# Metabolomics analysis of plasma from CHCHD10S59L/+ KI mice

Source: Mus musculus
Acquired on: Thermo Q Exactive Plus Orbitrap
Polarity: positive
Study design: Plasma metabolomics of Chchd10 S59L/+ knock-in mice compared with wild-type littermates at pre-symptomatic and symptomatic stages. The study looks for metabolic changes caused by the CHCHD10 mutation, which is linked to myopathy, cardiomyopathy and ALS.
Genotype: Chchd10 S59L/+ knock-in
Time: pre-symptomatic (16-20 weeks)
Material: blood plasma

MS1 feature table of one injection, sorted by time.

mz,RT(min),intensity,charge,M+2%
653.388,9.42,4.6e5,-,-
560.313,9.42,4.5e5,1,-
85.029,9.43,5.2e5,-,-
638.276,9.43,1.3e6,1,10
158.154,9.44,4.1e5,-,-
175.083,9.45,2.2e6,-,-
122.097,9.45,1.5e6,-,-
275.124,9.45,1.3e6,1,-
145.050,9.45,1.2e6,-,-
480.346,9.45,1.8e6,1,-
510.357,9.46,2.5e6,1,9
247.129,9.46,1.6e6,1,-
58.066,9.46,1.0e6,-,-
246.109,9.46,9.6e5,-,-
131.090,9.46,6.0e5,-,-
59.073,9.46,5.2e5,-,-
596.393,9.46,4.2e5,1,-
299.172,9.46,3.9e5,-,-
574.386,9.46,3.4e5,-,-
70.066,9.46,5.0e5,-,-
124.087,9.47,3.6e5,-,-
285.156,9.47,3.4e5,-,-
74.097,9.48,8.8e5,-,-
207.130,9.48,7.7e5,-,-
102.092,9.48,7.0e5,-,-
720.446,9.48,5.6e5,-,-
113.964,9.48,4.4e5,-,-
171.149,9.48,4.8e5,-,-
58.066,9.49,2.2e6,-,-
58.065,9.49,4.6e5,-,-
149.024,9.49,4.1e5,-,-
407.240,9.50,1.9e6,1,-
570.357,9.50,7.3e5,-,-
100.112,9.50,6.6e5,-,-
147.115,9.50,3.9e5,-,-
203.893,9.50,3.9e5,-,-
204.504,9.50,3.6e5,-,-
317.191,9.50,3.5e5,-,-
59.074,9.50,1.2e6,-,-
60.082,9.50,6.0e5,-,-
